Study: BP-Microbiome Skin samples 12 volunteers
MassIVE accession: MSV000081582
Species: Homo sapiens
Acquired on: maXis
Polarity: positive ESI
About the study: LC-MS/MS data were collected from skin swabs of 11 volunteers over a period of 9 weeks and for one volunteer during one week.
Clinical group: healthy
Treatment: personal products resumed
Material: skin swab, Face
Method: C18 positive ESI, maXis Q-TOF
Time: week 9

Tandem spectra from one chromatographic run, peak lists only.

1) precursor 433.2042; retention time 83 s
- 411.422 Th / 41
- 366.000 Th / 66
- 348.180 Th / 50
- 340.981 Th / 48
- 229.086 Th / 47
- 205.096 Th / 81
- 195.151 Th / 50
- 188.069 Th / 100
- 172.944 Th / 47
- 144.086 Th / 54

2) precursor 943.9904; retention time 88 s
- 943.985 Th / 100
- 845.089 Th / 12
- 817.031 Th / 12
- 809.226 Th / 11
- 776.160 Th / 12
- 347.179 Th / 12
- 326.912 Th / 12
- 249.057 Th / 22
- 205.091 Th / 11
- 188.079 Th / 11

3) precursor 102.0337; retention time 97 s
- 97.032 Th / 88
- 88.025 Th / 100
- 84.970 Th / 72
- 84.956 Th / 57

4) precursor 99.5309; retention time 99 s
- 97.029 Th / 41
- 88.025 Th / 100

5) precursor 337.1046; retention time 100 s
- 337.100 Th / 100
- 335.122 Th / 35
- 328.924 Th / 38
- 319.276 Th / 32
- 277.166 Th / 36
- 188.071 Th / 38
- 137.092 Th / 32
- 120.080 Th / 48
- 110.068 Th / 50
- 103.057 Th / 36

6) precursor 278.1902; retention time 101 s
- 278.193 Th / 100
- 274.972 Th / 41
- 271.083 Th / 50
- 223.134 Th / 39
- 219.170 Th / 40
- 204.088 Th / 45
- 177.102 Th / 36
- 165.126 Th / 44
- 163.053 Th / 32
- 91.057 Th / 55

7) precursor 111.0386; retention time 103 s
- 111.036 Th / 32
- 99.060 Th / 27
- 99.013 Th / 100
- 98.006 Th / 34

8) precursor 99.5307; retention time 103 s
- 99.534 Th / 100
- 79.022 Th / 44

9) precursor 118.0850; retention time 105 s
- 118.086 Th / 100
- 99.040 Th / 25
- 81.022 Th / 12

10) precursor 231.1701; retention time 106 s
- 223.051 Th / 69
- 215.159 Th / 98
- 214.084 Th / 69
- 212.111 Th / 89
- 196.146 Th / 67
- 179.179 Th / 100
- 171.061 Th / 67
- 159.064 Th / 84
- 132.102 Th / 97
- 116.071 Th / 100

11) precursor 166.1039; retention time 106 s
- 151.096 Th / 33
- 149.079 Th / 35
- 147.039 Th / 60
- 137.060 Th / 45
- 137.034 Th / 36
- 123.078 Th / 53
- 109.065 Th / 55
- 88.051 Th / 65
- 87.048 Th / 34
- 84.959 Th / 100

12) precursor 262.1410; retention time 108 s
- 260.181 Th / 26
- 246.151 Th / 35
- 246.111 Th / 28
- 245.090 Th / 48
- 198.114 Th / 26
- 169.083 Th / 29
- 133.120 Th / 33
- 133.102 Th / 39
- 132.099 Th / 100
- 86.097 Th / 26

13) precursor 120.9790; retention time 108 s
- 102.972 Th / 53
- 97.027 Th / 85
- 88.022 Th / 100
- 84.959 Th / 41

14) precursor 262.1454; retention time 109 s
- 253.140 Th / 78
- 244.117 Th / 100
- 243.030 Th / 62
- 232.926 Th / 63
- 227.164 Th / 57
- 198.114 Th / 71
- 159.089 Th / 70
- 149.964 Th / 59
- 132.104 Th / 57
- 106.059 Th / 60

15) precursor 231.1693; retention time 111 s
- 231.170 Th / 100
- 213.111 Th / 18
- 212.091 Th / 22
- 188.117 Th / 22
- 144.105 Th / 18
- 117.073 Th / 22
- 111.080 Th / 4

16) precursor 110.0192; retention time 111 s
- 110.018 Th / 96
- 99.062 Th / 29
- 99.011 Th / 100
- 96.007 Th / 91

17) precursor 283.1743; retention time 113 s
- 283.171 Th / 100
- 265.120 Th / 35
- 239.145 Th / 39
- 223.094 Th / 42
- 207.101 Th / 37
- 177.107 Th / 35
- 175.094 Th / 38
- 133.086 Th / 71
- 120.078 Th / 37
- 87.098 Th / 43

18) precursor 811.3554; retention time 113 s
- 811.359 Th / 100
- 704.744 Th / 13
- 677.605 Th / 12
- 665.305 Th / 26
- 647.284 Th / 13
- 536.238 Th / 14
- 413.183 Th / 17
- 344.783 Th / 16
- 290.132 Th / 11
- 239.117 Th / 11

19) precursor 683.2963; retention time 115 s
- 683.295 Th / 100
- 660.892 Th / 36
- 598.330 Th / 32
- 518.239 Th / 32
- 421.111 Th / 32
- 350.078 Th / 30
- 275.081 Th / 37
- 222.084 Th / 38
- 167.088 Th / 35
- 110.079 Th / 30

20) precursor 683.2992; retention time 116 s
- 683.296 Th / 100
- 676.669 Th / 14
- 609.610 Th / 12
- 608.693 Th / 13
- 577.102 Th / 13
- 550.990 Th / 14
- 285.123 Th / 23
- 267.120 Th / 16
- 183.118 Th / 14
- 110.068 Th / 21

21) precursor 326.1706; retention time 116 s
- 326.172 Th / 100
- 324.257 Th / 27
- 311.218 Th / 26
- 290.884 Th / 28
- 288.127 Th / 32
- 265.175 Th / 27
- 240.998 Th / 27
- 222.120 Th / 25
- 156.073 Th / 26
- 111.069 Th / 27

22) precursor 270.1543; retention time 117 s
- 261.125 Th / 25
- 259.079 Th / 22
- 253.128 Th / 100
- 252.132 Th / 22
- 248.104 Th / 22
- 209.108 Th / 26
- 151.094 Th / 21
- 135.989 Th / 26
- 114.003 Th / 28
- 103.042 Th / 25

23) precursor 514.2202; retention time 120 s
- 496.718 Th / 41
- 487.177 Th / 50
- 455.189 Th / 39
- 401.148 Th / 41
- 365.175 Th / 46
- 363.176 Th / 43
- 235.093 Th / 60
- 200.089 Th / 38
- 183.112 Th / 39
- 110.071 Th / 100

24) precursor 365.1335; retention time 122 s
- 365.132 Th / 100
- 321.122 Th / 50
- 303.144 Th / 45
- 295.107 Th / 34
- 267.118 Th / 49
- 185.046 Th / 46
- 165.065 Th / 38
- 151.094 Th / 49
- 120.079 Th / 40
- 86.094 Th / 31

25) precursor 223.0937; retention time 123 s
- 223.091 Th / 100
- 207.089 Th / 34
- 200.973 Th / 28
- 189.114 Th / 23
- 181.047 Th / 25
- 173.124 Th / 28
- 131.974 Th / 23
- 126.098 Th / 10
- 112.092 Th / 10
- 97.967 Th / 30

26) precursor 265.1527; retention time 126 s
- 265.150 Th / 98
- 207.103 Th / 73
- 155.081 Th / 74
- 144.097 Th / 73
- 125.089 Th / 62
- 120.080 Th / 80
- 107.071 Th / 100
- 102.052 Th / 65
- 97.103 Th / 64
- 86.099 Th / 73

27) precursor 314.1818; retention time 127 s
- 297.157 Th / 48
- 191.098 Th / 58
- 175.099 Th / 47
- 163.094 Th / 47
- 158.117 Th / 66
- 156.100 Th / 55
- 151.074 Th / 45
- 149.060 Th / 100
- 123.050 Th / 41
- 103.036 Th / 43

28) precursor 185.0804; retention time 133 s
- 185.083 Th / 100
- 179.976 Th / 26
- 171.064 Th / 24
- 168.113 Th / 21
- 167.102 Th / 28
- 154.067 Th / 21
- 153.056 Th / 42
- 145.049 Th / 21
- 125.058 Th / 22
- 76.933 Th / 21

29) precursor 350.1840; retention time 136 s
- 350.185 Th / 100
- 325.153 Th / 14
- 313.139 Th / 14
- 253.070 Th / 13
- 224.091 Th / 15
- 186.085 Th / 17
- 185.081 Th / 20
- 157.067 Th / 15
- 151.097 Th / 27
- 145.099 Th / 14

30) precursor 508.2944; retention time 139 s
- 506.755 Th / 54
- 491.278 Th / 88
- 473.256 Th / 100
- 292.021 Th / 53
- 286.009 Th / 47
- 256.036 Th / 47
- 177.104 Th / 50
- 168.079 Th / 63
- 97.027 Th / 48
- 87.043 Th / 50

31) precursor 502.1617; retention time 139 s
- 502.165 Th / 100
- 395.111 Th / 31
- 337.185 Th / 29
- 259.108 Th / 29
- 245.067 Th / 34
- 242.151 Th / 49
- 207.066 Th / 31
- 169.086 Th / 32
- 156.102 Th / 31
- 139.059 Th / 30

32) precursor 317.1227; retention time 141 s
- 281.102 Th / 88
- 251.089 Th / 90
- 209.084 Th / 90
- 207.046 Th / 45
- 197.079 Th / 99
- 194.059 Th / 87
- 183.069 Th / 53
- 182.059 Th / 100
- 178.063 Th / 55
- 166.062 Th / 49

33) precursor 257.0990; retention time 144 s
- 257.099 Th / 100
- 248.117 Th / 17
- 241.214 Th / 18
- 241.137 Th / 16
- 239.143 Th / 23
- 238.984 Th / 22
- 197.047 Th / 17
- 193.148 Th / 21
- 128.073 Th / 16
- 114.970 Th / 23

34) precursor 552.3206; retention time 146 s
- 552.317 Th / 59
- 550.304 Th / 59
- 537.295 Th / 43
- 535.294 Th / 100
- 517.287 Th / 46
- 515.266 Th / 59
- 445.025 Th / 47
- 434.954 Th / 53
- 217.109 Th / 41
- 129.053 Th / 63

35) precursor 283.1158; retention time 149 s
- 283.115 Th / 100
- 281.145 Th / 52
- 266.157 Th / 61
- 222.935 Th / 43
- 187.107 Th / 42
- 165.126 Th / 46
- 159.082 Th / 42
- 155.103 Th / 50
- 141.050 Th / 47
- 86.099 Th / 43

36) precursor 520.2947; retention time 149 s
- 471.247 Th / 79
- 303.145 Th / 78
- 259.153 Th / 54
- 245.139 Th / 63
- 197.087 Th / 54
- 190.058 Th / 56
- 181.084 Th / 63
- 164.103 Th / 53
- 153.053 Th / 100
- 111.044 Th / 62

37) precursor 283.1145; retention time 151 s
- 283.115 Th / 100
- 265.136 Th / 34
- 237.223 Th / 24
- 234.905 Th / 28
- 205.031 Th / 23
- 188.996 Th / 24
- 181.124 Th / 23
- 176.132 Th / 26
- 149.060 Th / 24
- 133.088 Th / 24

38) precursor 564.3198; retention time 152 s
- 524.635 Th / 72
- 515.262 Th / 100
- 472.947 Th / 67
- 303.138 Th / 73
- 302.152 Th / 65
- 283.171 Th / 66
- 283.024 Th / 80
- 260.117 Th / 66
- 260.053 Th / 65
- 185.077 Th / 96

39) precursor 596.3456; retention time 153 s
- 347.166 Th / 100
- 337.104 Th / 79
- 303.104 Th / 79
- 287.153 Th / 74
- 229.104 Th / 77
- 213.082 Th / 73
- 205.063 Th / 82
- 183.058 Th / 90
- 131.044 Th / 72
- 83.048 Th / 71

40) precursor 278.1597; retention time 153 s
- 261.144 Th / 49
- 243.154 Th / 68
- 243.122 Th / 100
- 207.135 Th / 44
- 181.057 Th / 49
- 176.056 Th / 46
- 123.076 Th / 46
- 122.086 Th / 43
- 120.082 Th / 49
- 86.094 Th / 45

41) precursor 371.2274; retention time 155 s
- 371.232 Th / 100
- 369.706 Th / 72
- 355.195 Th / 63
- 327.248 Th / 66
- 195.125 Th / 57
- 177.111 Th / 60
- 137.086 Th / 61
- 133.085 Th / 87
- 117.054 Th / 56
- 89.058 Th / 77

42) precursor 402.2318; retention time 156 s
- 402.227 Th / 66
- 385.209 Th / 96
- 360.027 Th / 48
- 215.086 Th / 49
- 209.119 Th / 47
- 207.135 Th / 50
- 153.087 Th / 44
- 103.037 Th / 100
- 89.062 Th / 82
- 85.990 Th / 46

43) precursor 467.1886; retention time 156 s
- 467.190 Th / 100
- 465.185 Th / 11
- 315.200 Th / 10
- 293.072 Th / 10
- 262.125 Th / 10
- 252.738 Th / 11
- 216.082 Th / 10
- 214.070 Th / 10
- 155.066 Th / 14
- 103.906 Th / 11

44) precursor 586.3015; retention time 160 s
- 577.293 Th / 67
- 519.295 Th / 73
- 474.228 Th / 66
- 377.162 Th / 63
- 282.142 Th / 85
- 263.153 Th / 88
- 245.141 Th / 100
- 203.069 Th / 65
- 181.048 Th / 90
- 171.076 Th / 70

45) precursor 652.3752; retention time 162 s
- 652.375 Th / 100
- 604.322 Th / 32
- 603.330 Th / 95
- 435.222 Th / 26
- 391.194 Th / 63
- 347.166 Th / 54
- 317.164 Th / 31
- 303.144 Th / 66
- 177.111 Th / 42
- 133.085 Th / 58

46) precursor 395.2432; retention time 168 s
- 379.215 Th / 49
- 378.218 Th / 100
- 371.228 Th / 45
- 278.120 Th / 54
- 263.149 Th / 39
- 237.132 Th / 42
- 177.111 Th / 70
- 133.086 Th / 36
- 113.062 Th / 41
- 89.058 Th / 38

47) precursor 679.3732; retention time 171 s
- 647.345 Th / 54
- 479.244 Th / 54
- 435.222 Th / 100
- 392.201 Th / 48
- 391.200 Th / 61
- 347.172 Th / 73
- 329.160 Th / 51
- 303.145 Th / 50
- 153.052 Th / 75
- 133.084 Th / 57

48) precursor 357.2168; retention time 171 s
- 347.163 Th / 77
- 324.680 Th / 76
- 324.177 Th / 73
- 283.180 Th / 66
- 259.121 Th / 69
- 239.153 Th / 63
- 195.130 Th / 100
- 151.099 Th / 77
- 133.083 Th / 80
- 124.095 Th / 72

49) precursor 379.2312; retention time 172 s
- 347.174 Th / 62
- 346.188 Th / 58
- 317.158 Th / 35
- 283.175 Th / 35
- 239.146 Th / 67
- 195.120 Th / 36
- 151.094 Th / 36
- 133.087 Th / 100
- 109.028 Th / 39
- 89.059 Th / 65

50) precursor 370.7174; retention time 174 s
- 346.699 Th / 48
- 346.195 Th / 43
- 271.146 Th / 46
- 239.148 Th / 64
- 197.078 Th / 55
- 195.123 Th / 100
- 151.096 Th / 48
- 133.088 Th / 92
- 109.026 Th / 72
- 89.060 Th / 74

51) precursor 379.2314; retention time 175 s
- 354.704 Th / 45
- 346.189 Th / 60
- 305.155 Th / 44
- 285.132 Th / 45
- 283.174 Th / 67
- 195.120 Th / 91
- 177.112 Th / 55
- 153.055 Th / 48
- 133.085 Th / 100
- 124.097 Th / 47

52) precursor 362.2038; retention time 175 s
- 283.174 Th / 42
- 239.151 Th / 78
- 195.126 Th / 60
- 181.046 Th / 100
- 177.112 Th / 41
- 167.067 Th / 67
- 133.087 Th / 65
- 109.028 Th / 69
- 97.030 Th / 49
- 89.060 Th / 69

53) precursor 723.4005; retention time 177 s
- 691.374 Th / 36
- 479.245 Th / 37
- 435.220 Th / 100
- 391.196 Th / 48
- 347.168 Th / 72
- 303.142 Th / 33
- 259.119 Th / 33
- 177.113 Th / 35
- 153.055 Th / 35
- 133.083 Th / 38

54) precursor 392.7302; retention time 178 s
- 327.200 Th / 40
- 303.143 Th / 37
- 283.175 Th / 79
- 239.150 Th / 51
- 195.123 Th / 53
- 177.112 Th / 63
- 153.053 Th / 63
- 151.096 Th / 76
- 133.086 Th / 73
- 89.058 Th / 100

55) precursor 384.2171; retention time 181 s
- 347.173 Th / 45
- 284.153 Th / 42
- 241.111 Th / 49
- 239.149 Th / 100
- 177.111 Th / 53
- 151.096 Th / 70
- 133.085 Th / 85
- 109.028 Th / 43
- 89.057 Th / 82
- 87.041 Th / 51

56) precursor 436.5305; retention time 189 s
- 434.998 Th / 50
- 390.995 Th / 32
- 346.986 Th / 31
- 283.028 Th / 62
- 239.025 Th / 67
- 195.021 Th / 75
- 177.019 Th / 28
- 152.974 Th / 47
- 151.019 Th / 31
- 133.016 Th / 100

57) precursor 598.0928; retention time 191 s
- 401.053 Th / 56
- 266.040 Th / 28
- 265.038 Th / 100
- 235.035 Th / 36
- 217.030 Th / 33
- 205.031 Th / 91
- 190.009 Th / 28
- 180.039 Th / 28
- 173.014 Th / 62
- 167.026 Th / 32

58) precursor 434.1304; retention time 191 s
- 347.077 Th / 48
- 327.116 Th / 36
- 306.083 Th / 30
- 283.102 Th / 50
- 239.086 Th / 58
- 195.071 Th / 52
- 153.014 Th / 55
- 151.058 Th / 49
- 133.051 Th / 100
- 89.036 Th / 43

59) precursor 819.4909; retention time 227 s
- 815.959 Th / 56
- 526.309 Th / 62
- 417.206 Th / 62
- 388.262 Th / 55
- 327.204 Th / 73
- 300.200 Th / 61
- 239.146 Th / 61
- 189.048 Th / 88
- 153.057 Th / 60
- 133.083 Th / 100

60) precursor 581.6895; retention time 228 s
- 564.361 Th / 58
- 520.337 Th / 65
- 437.242 Th / 62
- 283.173 Th / 100
- 256.174 Th / 62
- 239.142 Th / 72
- 197.082 Th / 60
- 133.085 Th / 71
- 117.090 Th / 76
- 109.027 Th / 52
